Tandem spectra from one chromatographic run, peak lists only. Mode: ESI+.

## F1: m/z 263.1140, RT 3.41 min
263.1144:28 261.1100:100

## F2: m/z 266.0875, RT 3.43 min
254.0195:11 253.0157:100 251.0208:18 249.1479:5 239.1376:5 236.0081:6 235.0001:12 225.0467:4 213.9868:4 212.9835:17 208.9576:4 207.0342:5 205.0322:4 200.9823:19 198.9883:4 196.9535:8 194.9738:5 193.9620:4 182.9717:11 164.0735:7 163.0720:39 117.0892:8 106.0325:4 105.0289:34

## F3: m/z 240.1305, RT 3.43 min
164.0764:10 163.0736:100 117.0876:10 105.0295:23

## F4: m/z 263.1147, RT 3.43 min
263.1148:34 261.1104:100 253.0132:4

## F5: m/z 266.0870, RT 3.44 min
266.0858:12 257.0008:4 255.0223:6 254.0992:4 254.0141:10 253.0149:100 252.0254:5 251.0241:6 245.1452:4 238.9955:9 235.0048:14 228.0692:4 223.0015:4 213.0375:6 212.9826:8 209.0269:7 208.0940:4 207.0322:9 200.9867:22 196.9516:7 194.9739:8 183.9751:4 182.9666:8 164.0740:6 163.0729:40 117.0858:7 105.0296:56 81.0276:5

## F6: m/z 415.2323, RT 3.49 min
415.2370:100 413.2148:10 413.1143:4 397.2140:5 380.9516:5 370.1425:5 360.6569:5 353.2380:4 297.9103:5 295.1575:7 283.0287:4 277.2182:4 254.1473:5 249.1962:4 236.2553:4 227.1223:29 225.1511:4 207.0073:5 201.1095:7 189.1099:22 175.1109:10 173.0942:6 171.0980:10 149.0958:4 142.0851:5 140.0691:5 125.0930:17 97.0994:5

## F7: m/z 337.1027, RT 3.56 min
337.1049:100 335.2264:2 335.1826:11 335.1338:3 334.7834:2 325.0769:2 321.1945:2 319.1564:3 317.1838:2 311.0558:3 309.0107:2 306.1169:2 286.0668:2 258.9634:2 253.0140:4 234.1832:2 231.0612:2 223.0531:2 215.0221:2 213.0369:2 188.9923:2 187.0060:2 172.1224:2 156.0732:2 155.0088:2 143.1039:2 111.0726:2 111.0359:2

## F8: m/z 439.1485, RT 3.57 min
439.1482:100 437.2619:5 437.1786:19 404.1995:2 400.0728:3 379.2394:3 378.1457:4 377.1537:9 350.6832:2 349.1991:3 335.1342:2 319.1533:2 318.1368:3 317.1401:3 317.1105:9 305.1371:2 285.0267:3 273.0301:2 262.1364:2 254.0213:2 249.1797:2 234.0775:2 233.0771:12 185.1276:3 175.1145:2 149.0945:5 139.0764:2 93.0670:2

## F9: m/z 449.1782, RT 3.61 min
449.1783:100 447.2852:3 447.1989:6 429.2455:8 412.2497:3 411.2468:3 396.1414:2 387.0327:3 378.0232:2 361.9306:2 333.1994:3 333.0989:3 305.1393:3 259.1571:4 249.1064:2 241.1482:4 239.1209:2 238.0741:2 230.0850:2 229.0743:2 227.1278:4 203.1357:2 191.1026:5 186.1202:2 185.1106:2 185.0640:2 171.1041:2 133.0604:6

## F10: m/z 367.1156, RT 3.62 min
367.1180:49 365.2295:24 365.1406:100 363.0971:6 349.0438:7 331.2134:8 309.1642:8 307.1526:6 305.1990:6 303.1277:8 296.8826:7 293.1704:9 287.0865:8 281.1492:6 280.0919:6 253.1817:6 252.1953:7 236.0860:9 233.0740:6 229.1553:6 225.1150:6 211.0024:10 199.1499:6 186.0646:6 149.0631:6 147.0896:8 126.0666:7 121.1100:7

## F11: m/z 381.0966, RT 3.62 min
381.0921:100 379.1955:7 365.2391:4 361.0051:5 357.0058:4 344.0961:5 343.2695:4 343.2194:4 329.2141:5 324.0931:4 323.0815:5 309.9800:4 276.1433:5 261.1028:5 260.1688:4 252.1168:5 242.0580:4 239.1235:4 234.0864:6 233.0766:35 171.1014:4 163.1101:5 160.9912:7 151.9794:4 143.0818:5 130.9974:5 105.0296:4 80.0167:4

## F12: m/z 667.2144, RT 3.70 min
665.4755:8 665.3924:5 664.2998:6 609.2486:7 609.1003:5 573.0421:4 549.6748:5 498.9768:4 483.3955:5 477.2281:6 427.0982:6 409.1146:5 374.1254:5 354.1019:32 353.1002:100 353.0293:5 351.1713:5 349.2098:4 338.1096:22 337.1954:7 337.1042:23 287.1981:4 287.1637:5 236.0904:4 223.1404:5 183.1154:4 172.0999:5 121.0962:5

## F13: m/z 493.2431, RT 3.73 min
493.2396:100 491.2951:20 491.1978:11 490.2578:8 470.0593:11 459.2959:7 452.0084:8 440.2636:7 437.0626:8 407.1444:7 398.4397:7 389.2331:7 381.2655:8 351.1470:9 330.2061:7 316.0931:8 295.1916:8 283.0421:6 278.1306:6 261.1003:8 260.1678:6 250.9928:8 250.1055:7 225.0971:9 201.1602:7 189.0136:7 121.0820:6 109.0997:10

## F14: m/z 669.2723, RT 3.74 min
669.2727:100 667.3749:2 667.3325:2 667.2750:4 666.3734:1 611.2688:2 610.2518:5 609.2525:15 550.2289:3 549.2263:8 489.2128:1 370.1734:2 369.1584:2 354.1024:6 353.1007:31 339.2181:1 338.1065:6 337.1969:2 337.1054:26 335.2113:2 287.1575:1 275.1309:1 261.1658:1 249.1448:2 227.1416:3 200.1114:1 183.1136:1 109.0386:2

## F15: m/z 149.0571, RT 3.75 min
149.0569:100 123.9602:15 122.0153:5 106.0652:6 105.9591:4 105.0271:14 85.0426:4

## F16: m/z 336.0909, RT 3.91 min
334.2956:100 334.1978:78 318.1150:40 301.2310:40 299.0771:71 296.2489:47 291.0086:35 290.1446:48 281.1000:69 277.1811:41 277.1415:86 273.1100:43 258.1583:35 255.0377:55 225.0897:59 223.0481:35 219.1769:35 205.0483:45 203.9002:36 200.8633:55 174.0048:43 169.1007:35 163.0726:83 160.9226:36 155.1370:45 119.0803:62 107.0834:52 99.9684:43

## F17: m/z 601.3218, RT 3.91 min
601.3286:17 599.3340:8 585.3137:13 584.3177:21 583.3123:100 565.2953:8 559.3752:7 476.2444:7 449.9546:9 439.1735:9 415.2318:17 414.2253:11 413.2148:50 397.2242:23 371.1703:7 365.1360:21 349.1993:8 346.2996:8 337.0977:12 311.9788:7 289.1052:10 245.1410:13 233.1749:7 228.1288:10 227.1275:34 171.0939:9 141.0906:11 117.0890:12

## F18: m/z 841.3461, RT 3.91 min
841.3450:100 839.4789:3 839.3065:4 794.4275:2 782.3298:4 781.3270:20 722.3062:4 721.3124:6 685.2572:4 662.6739:3 661.2896:5 655.0195:3 616.2270:4 601.2732:4 588.1429:3 563.1738:3 372.2429:2 346.1755:2 339.1903:4 302.1787:2 283.0154:2 279.1843:3 215.1248:2 203.1625:3 199.1164:2 171.0847:3 163.1019:3 143.1057:2

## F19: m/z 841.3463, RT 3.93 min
841.3459:100 838.4326:1 812.6107:1 783.3309:4 782.3285:7 782.2635:2 781.6329:1 781.3290:14 780.9958:1 724.3137:1 722.3102:4 721.3060:4 661.3079:2 661.2733:2 542.2430:1 541.2432:2 537.2769:1 527.2849:1 499.9982:1 481.3084:1 481.2116:1 347.1997:1 339.1952:2 288.1736:1 221.1459:1 221.1299:1 193.0991:2 181.1032:1

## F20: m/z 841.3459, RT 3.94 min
841.3454:100 839.4401:1 838.5257:1 783.3428:4 782.3351:7 781.3209:19 765.9434:1 723.3188:1 722.3007:3 721.3128:7 710.1209:1 661.3054:2 661.2761:2 601.2560:1 599.7693:1 598.3041:1 591.7961:1 541.2421:1 421.1948:1 399.2099:1 339.2020:2 315.2047:1 279.1690:3 221.1311:2 207.1069:1 197.1264:1 171.1212:1 169.0978:1

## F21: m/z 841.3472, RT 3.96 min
841.3472:100 839.4418:1 782.3220:4 781.3217:17 744.1015:2 722.3041:4 721.3054:3 711.7344:1 662.3165:2 661.3002:4 659.0892:1 650.6114:1 603.2673:1 601.2540:1 588.3029:1 553.4645:1 505.0725:1 486.2398:1 399.2245:2 339.1681:1 320.1645:1 279.1753:1 278.2185:1 247.1278:1 221.1404:1 195.1166:1 187.1151:2 179.0841:2

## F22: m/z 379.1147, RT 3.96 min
379.1168:100 377.2649:7 366.2128:6 363.2586:6 363.2173:14 361.0076:8 354.6925:8 343.0963:8 333.2317:8 332.7106:6 321.1053:7 303.0367:6 300.1152:6 285.0670:7 280.1317:6 258.0831:8 257.1559:10 253.9846:6 210.1537:8 208.0767:7 200.1099:8 182.9462:7 170.0953:7 167.0769:6 161.0621:8 115.9504:6 99.0721:7 97.0987:6

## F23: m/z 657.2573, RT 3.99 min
657.2533:100 655.3369:11 655.2704:11 623.3415:10 487.1619:13 470.1544:15 469.1537:80 454.9350:11 415.2334:28 413.1168:19 397.2173:20 379.1092:15 366.1139:10 333.1675:14 328.2150:13 326.1727:12 299.0464:10 279.0579:14 265.1636:14 261.0412:28 259.0448:10 243.0314:13 227.1257:63 210.1398:12 177.0930:10 172.1259:10 149.1247:10 105.0305:10

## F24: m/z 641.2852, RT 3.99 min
641.2822:100 639.3406:24 638.2216:8 637.8325:8 623.3707:10 622.0127:10 604.8821:10 563.0969:9 515.1190:9 458.2474:7 453.1652:15 417.0660:8 416.1665:8 415.1609:10 410.1636:9 398.3091:7 390.1992:9 337.6547:8 329.1645:11 301.0987:8 291.1864:9 289.1549:8 263.0800:19 244.8569:7 233.0781:8 227.1267:21 195.0478:7 189.1297:8

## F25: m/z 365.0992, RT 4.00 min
365.0994:100 363.2144:5 363.1037:2 350.2168:2 350.0636:2 346.9144:2 345.1668:2 343.1117:2 332.0229:2 324.1064:3 318.1483:2 294.1845:2 294.0566:2 288.1036:2 273.1905:2 241.1378:2 237.0533:3 231.1244:2 221.1328:2 213.0491:2 184.9848:2 183.1355:2 180.9877:4 177.1219:2 150.9649:2 145.0256:2 141.0107:2 131.0787:2

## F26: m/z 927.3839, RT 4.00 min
927.3789:100 923.0351:3 870.3702:2 868.3558:7 867.3701:16 867.3032:2 830.4506:2 807.3485:4 785.4291:2 747.3341:5 687.2244:2 679.2221:2 669.1526:2 648.2764:2 628.3016:2 590.7496:2 567.2592:2 507.2375:2 485.2495:2 470.0175:2 442.2282:2 438.2038:2 426.2438:3 379.3178:2 365.2055:2 333.1441:2 206.1062:2 201.0873:2

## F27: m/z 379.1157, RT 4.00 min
379.1165:100 377.2314:7 377.0926:6 371.1951:6 367.0063:7 363.2470:9 336.9865:5 325.2154:6 319.1929:6 318.1764:6 315.1964:4 305.1294:7 303.0355:6 292.9845:5 285.0630:6 257.1039:6 250.0355:5 233.0463:9 211.1366:5 178.9165:7 178.0559:7 157.1010:6 154.9934:4 137.0886:6 133.9630:9 123.0712:4 99.0339:4 81.0650:5

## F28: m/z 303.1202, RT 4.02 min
303.1203:100 292.1548:11 284.0283:7 283.0028:7 282.1432:17 276.8905:6 274.1545:7 270.7833:7 267.9615:8 266.9997:6 265.0407:9 256.0258:7 255.8855:8 246.8867:6 245.0045:8 240.1135:8 227.9492:5 224.9880:9 207.1211:8 205.9307:6 195.0032:7 191.0645:6 171.0614:11 162.1319:6 159.9667:6 107.0842:9 97.0737:9 90.9770:7

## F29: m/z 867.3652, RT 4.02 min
867.3595:100 865.4573:13 829.4083:8 807.3324:27 757.4437:6 749.3640:7 747.3181:14 745.6567:7 743.7845:7 635.2829:6 576.0082:10 454.1702:12 453.1582:21 445.7115:6 438.2014:10 437.1918:17 427.3069:7 385.0252:8 365.7259:8 351.1310:7 337.1068:7 305.1931:7 284.1595:7 253.1180:6 239.1327:7 235.1416:7 221.1372:12 181.0936:8

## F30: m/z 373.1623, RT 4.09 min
373.1620:100 371.2813:8 371.2216:4 371.1748:4 343.1605:4 338.0061:6 327.9962:7 308.0086:6 298.9918:6 295.2309:4 292.9224:4 284.0677:4 283.1339:4 281.0594:5 280.1454:4 279.2394:7 277.2006:4 273.2172:5 260.8828:6 217.1228:5 195.1398:5 190.0029:4 181.0832:6 177.0644:5 163.0753:11 161.0680:5 124.0370:6 105.0395:4

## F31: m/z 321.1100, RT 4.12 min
321.1081:100 319.1857:10 318.1292:10 311.1356:10 301.1004:8 299.1656:7 298.8813:8 295.1531:9 270.1124:7 263.1283:10 261.1027:7 259.1711:17 255.0913:8 225.0821:6 222.1080:8 214.0926:8 185.1267:7 185.0236:6 181.1461:6 177.9785:11 175.1445:6 173.9714:8 165.0069:10 161.0577:10 134.1018:6 117.0892:8 105.0280:10 89.0192:27

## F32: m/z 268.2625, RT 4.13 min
268.2626:100 251.1483:5 250.2538:8 249.1874:6 243.0273:5 239.0639:6 238.2487:16 231.9072:8 225.0013:4 206.9938:6 199.0668:9 183.1376:8 128.0780:5 123.0799:6 107.0761:6 96.0489:6

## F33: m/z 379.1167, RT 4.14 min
379.1154:100 377.2499:3 377.1922:3 363.2554:2 362.2736:4 345.2479:2 344.2568:2 339.0874:2 328.0983:2 311.2913:2 299.9539:2 291.0581:2 272.1084:2 259.0472:2 257.0843:4 249.1477:2 235.1302:3 227.1346:2 225.1173:2 209.9390:2 204.1448:2 193.1610:2 193.1228:2 163.0772:3 153.9551:2 131.9654:4 115.9574:2 105.0299:2

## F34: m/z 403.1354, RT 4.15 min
398.1369:27 382.1750:11 380.1176:22 376.1260:11 375.1121:48 359.0958:13 357.1075:26 341.1328:9 301.1667:14 300.1590:57 294.0486:11 277.1451:30 263.1342:9 259.1377:37 241.1230:17 239.1095:11 238.0704:10 234.0844:10 230.9461:11 229.9402:78 213.9328:17 211.9319:91 193.9143:15 171.1140:14 131.9707:24 115.9630:11 113.9605:100 85.0228:10

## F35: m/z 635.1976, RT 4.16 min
635.1976:100 633.1984:11 556.2408:11 555.2423:32 467.0141:4 388.0641:5 387.0537:17 370.0440:4 369.0413:18 363.1632:3 345.0299:4 344.0334:3 343.0226:17 341.0348:3 337.1058:4 325.0178:6 322.1147:4 321.1094:19 319.3053:4 318.3010:18 284.0276:8 283.0251:36 281.0309:3 265.0153:20 239.0014:6 196.9559:3 150.0603:4 149.0566:28

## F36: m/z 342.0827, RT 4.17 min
342.0832:25 285.0275:8 284.0294:13 283.0262:91 281.0311:7 265.0146:16 238.9991:10 220.9885:3 212.9836:6 182.9727:4 150.0612:9 149.0573:100 106.0324:6 105.0297:84

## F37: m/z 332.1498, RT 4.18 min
150.0613:9 149.0573:100 105.0294:7

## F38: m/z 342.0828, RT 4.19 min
342.0827:26 285.0272:7 284.0291:11 283.0261:83 281.0310:7 265.0151:15 238.9997:13 220.9888:3 212.9839:4 182.9725:4 150.0605:10 149.0576:100 106.0329:6 105.0296:87

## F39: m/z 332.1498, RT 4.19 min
150.0606:10 149.0572:100 105.0290:9

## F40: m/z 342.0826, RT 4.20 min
342.0826:25 340.1147:3 285.0282:7 284.0293:11 283.0263:79 281.0289:4 265.0144:14 239.0006:8 150.0610:11 149.0571:100 106.0341:6 105.0296:85

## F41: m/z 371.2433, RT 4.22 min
371.2455:100 369.3928:7 369.2830:10 369.1790:8 348.0005:6 347.1522:5 319.1037:9 304.7940:6 299.9386:6 294.9958:5 286.1164:6 245.0682:6 209.1639:5 197.0113:5 191.1772:5 189.1063:9 173.1036:6 172.0984:6 171.0986:21 159.0334:6 149.0560:56 149.0313:6 141.0115:7 128.1149:6 127.1116:21 125.1001:7 112.0435:6 76.9724:5

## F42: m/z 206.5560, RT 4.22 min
204.0600:13 200.9793:32 197.0103:14 196.1183:9 195.9421:11 195.0468:33 182.9951:8 182.9685:13 181.9650:5 179.9660:7 179.0017:11 167.0851:5 156.0626:7 146.0896:7 143.9911:7 119.0002:10 105.0304:100 90.9411:8 82.9564:11 81.0510:12 81.0309:7

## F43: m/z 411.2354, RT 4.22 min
411.2379:100 409.3851:6 409.2563:5 375.2035:5 369.1711:7 369.1012:6 351.1579:6 329.1640:6 297.0143:6 283.0239:13 282.0270:8 273.0765:6 271.0676:9 245.0439:10 236.0199:5 221.1133:5 209.0639:5 196.0628:6 173.1082:5 150.0633:5 149.0595:19 133.0804:6 116.0656:6 115.9494:5 115.0637:6 105.0266:10 100.0713:5 90.0596:5

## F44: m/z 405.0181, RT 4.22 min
405.0210:35 403.2494:6 395.9735:6 389.2034:6 388.1424:6 372.1699:5 361.1752:8 360.9939:6 353.7144:7 351.1700:6 349.1303:8 340.0244:5 337.1079:11 334.0880:6 288.2246:5 287.0692:6 283.0247:13 267.0106:5 266.0468:5 265.0154:5 247.0921:5 239.0036:6 221.0905:5 171.1037:7 150.0629:11 149.0559:100 122.0536:7 106.0329:5

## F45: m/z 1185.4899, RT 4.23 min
1185.4922:100 1147.4512:1 1127.4894:1 1126.4861:4 1125.4615:5 1067.4545:1 1066.4619:4 1065.4414:4 1013.6631:1 1006.4343:2 1005.4685:2 945.3907:2 913.4469:1 885.3928:1 854.0056:1 768.4063:1 688.3217:1 648.2769:1 632.2780:1 622.0430:1 541.7097:1 405.0261:1 337.1049:2 334.0526:1 319.1676:1 316.1794:2 233.1355:1 143.0224:1

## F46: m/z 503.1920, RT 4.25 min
501.3051:9 391.0782:3 389.2009:9 337.1251:8 294.1012:4 293.0992:6 281.1305:3 261.1141:3 194.0870:5 193.0848:30 150.0584:14 149.0575:100 117.0837:4 105.0270:5 99.0391:4

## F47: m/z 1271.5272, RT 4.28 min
1271.5261:100 1268.6708:1 1231.8184:1 1213.5052:2 1212.5093:5 1211.5135:9 1211.4152:1 1153.5476:1 1153.4739:2 1152.4794:2 1151.4998:5 1092.4530:2 1091.4766:2 1091.3988:1 1031.4435:3 972.4315:2 911.4133:2 851.3867:2 826.3874:1 797.5889:2 761.5286:2 739.4166:1 590.3378:2 469.2834:1 435.2407:1 355.1956:1 301.1782:1 291.1973:1

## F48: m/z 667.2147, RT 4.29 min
354.1029:3 353.0975:11 339.1128:4 338.1092:16 337.2356:7 337.1054:100 233.0800:3

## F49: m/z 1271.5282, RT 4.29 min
1271.5289:100 1269.5060:1 1229.0487:1 1213.5787:1 1213.4993:1 1212.5468:3 1212.5010:3 1211.5104:5 1152.4958:2 1151.4836:5 1093.4801:2 1092.4688:2 1091.4799:3 1061.6580:1 1032.4381:1 1003.7972:1 971.4412:2 891.3953:1 852.3843:1 787.4799:1 506.2053:1 480.1568:1 469.2780:2 337.1909:1 319.1822:1 235.1424:1 193.1069:1 181.0975:1

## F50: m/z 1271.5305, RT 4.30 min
1271.5272:100 1268.5790:1 1268.4775:1 1268.2395:1 1212.5063:6 1211.5164:5 1153.5004:1 1152.5459:1 1152.5043:1 1152.4528:1 1151.4727:1 1121.5475:1 1091.4674:2 1080.9727:1 1075.4829:1 1031.4314:1 1017.1633:1 971.4169:1 932.5746:1 923.5798:1 912.4152:1 862.9625:1 651.0836:1 644.7423:1 589.3132:1 460.1482:2 291.2412:1 167.0874:1

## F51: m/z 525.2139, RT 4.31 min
525.2092:100 523.2160:3 516.2808:3 504.3090:2 496.1982:3 489.3514:2 488.3461:2 476.2089:3 456.7322:2 449.2033:2 437.2530:2 410.1443:3 409.1308:6 403.1741:4 401.7092:3 399.0746:3 397.8643:2 384.9903:2 343.0675:3 337.1086:2 305.0978:10 265.0347:2 261.1107:7 199.0943:3 183.1379:2 183.1158:3 155.1060:2 119.0858:3

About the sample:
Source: Homo sapiens
MS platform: maXis
Clinical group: healthy
Material: skin
Title: DrugMetabolism
Accession: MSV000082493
